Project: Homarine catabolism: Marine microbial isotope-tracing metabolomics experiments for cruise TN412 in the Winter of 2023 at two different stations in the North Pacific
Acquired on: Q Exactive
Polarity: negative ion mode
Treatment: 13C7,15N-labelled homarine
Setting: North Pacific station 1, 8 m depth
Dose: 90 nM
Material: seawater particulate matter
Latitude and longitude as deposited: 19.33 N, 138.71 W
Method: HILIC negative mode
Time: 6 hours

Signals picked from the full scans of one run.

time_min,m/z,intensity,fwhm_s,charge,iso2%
15.27,61.998,1.6e5,8,-,-
15.29,91.021,2.0e5,12,-,-
15.30,157.123,1.6e5,9,-,-
15.32,115.075,3.4e5,19,-,-
15.33,138.937,4.6e5,20,-,-
15.35,121.028,2.2e5,10,-,-
15.41,283.264,1.5e5,20,-,-
15.42,96.977,2.6e5,9,-,-
15.42,214.080,2.4e5,13,-,-
15.46,87.008,9.3e4,8,-,-
15.47,116.024,1.7e5,6,-,-
15.47,129.091,1.1e5,6,-,-
15.47,435.801,1.1e5,8,-,-
15.49,61.036,9.9e4,7,-,-
15.50,434.800,2.2e5,7,-,-
15.50,325.849,1.5e5,7,2,-
15.50,326.848,1.2e5,6,-,-
15.50,152.046,1.0e5,13,-,-
15.50,79.029,8.1e4,8,-,-
15.50,495.768,7.3e4,7,-,-
15.52,76.987,3.1e5,5,-,-
15.52,196.885,8.9e4,10,-,-
15.54,214.081,1.8e5,8,-,-
15.55,336.834,1.5e5,10,-,-
15.55,135.067,7.0e4,7,-,-
15.55,212.132,5.5e4,26,-,-
15.57,154.965,1.3e5,8,-,-
15.57,256.877,1.1e5,26,-,-
15.57,132.019,4.8e4,20,-,-
15.57,94.040,4.6e4,9,-,-
15.57,157.011,4.4e4,9,-,-
15.57,338.831,4.2e4,12,-,-
15.58,124.051,2.6e5,20,-,-
15.58,177.078,1.5e5,16,-,-
15.58,69.008,1.5e5,11,-,-
15.58,111.019,1.5e5,28,-,-
15.58,140.046,9.8e4,9,-,-
15.58,161.082,9.5e4,12,-,-
15.58,94.004,7.2e4,10,-,-
15.58,337.834,7.1e4,13,-,-
15.58,146.054,4.9e4,22,-,-
15.60,276.866,1.0e5,10,-,-
15.60,237.124,5.3e4,15,-,-
15.61,397.804,4.2e4,8,-,-
15.65,185.046,4.4e4,11,-,-
15.66,151.050,4.7e4,22,-,-
15.68,61.001,1.8e5,23,-,-
15.68,128.967,1.4e5,15,-,-
15.68,154.061,4.5e4,13,-,-
15.69,85.028,9.3e4,17,-,-
15.71,61.004,5.5e4,11,-,-
15.75,116.927,2.2e5,21,-,-
15.75,172.062,1.2e5,14,-,-
15.75,188.057,6.4e4,13,-,-
15.75,110.024,4.8e4,39,-,-
15.75,95.060,4.7e4,21,-,-
15.77,82.029,4.7e5,15,-,-
15.77,82.040,4.7e5,8,-,-
15.77,81.045,4.5e5,24,-,-
15.77,66.008,4.5e5,8,-,-
15.77,163.062,4.3e5,28,-,-
15.77,121.051,4.1e5,29,-,-
15.77,134.035,4.0e5,28,-,-
15.77,130.040,3.8e5,30,-,-
15.77,95.024,3.7e5,9,-,-
15.77,90.009,3.6e5,30,-,-
15.77,110.035,3.5e5,8,-,-
15.77,150.066,3.5e5,29,-,-
15.77,118.040,3.5e5,13,-,-
15.77,107.024,3.4e5,8,-,-
15.77,171.067,3.2e5,29,1,-
15.77,123.055,3.2e5,35,-,-
15.77,157.051,3.2e5,18,-,-
15.77,133.051,3.1e5,21,-,-
15.77,124.051,3.1e5,8,-,-
15.77,108.019,2.9e5,15,-,-
15.77,65.997,2.9e5,9,-,-
15.77,93.008,2.8e5,33,-,-
15.77,121.040,2.5e5,8,-,-
15.77,147.067,2.5e5,27,-,-
15.77,111.055,2.4e5,8,-,-
15.77,175.062,2.3e5,29,-,-
15.77,76.987,2.2e5,8,-,-
15.77,98.024,2.1e5,17,-,-
15.77,162.066,1.9e5,29,-,-
15.77,189.078,1.9e5,22,-,-
15.77,97.040,1.9e5,14,-,-
15.77,186.078,1.9e5,31,-,-
15.77,149.046,1.9e5,9,-,-
15.77,138.066,1.9e5,8,-,-
15.77,125.035,1.6e5,30,-,-
15.77,146.071,1.5e5,12,-,-
15.77,144.056,1.5e5,31,-,-
15.77,119.024,1.4e5,12,-,-
15.77,187.062,1.4e5,12,-,-
15.77,96.056,1.4e5,22,-,-
15.77,137.035,1.3e5,22,-,-
15.77,160.051,1.3e5,22,-,-
15.77,173.083,1.2e5,11,-,-
15.77,84.019,1.2e5,10,-,-
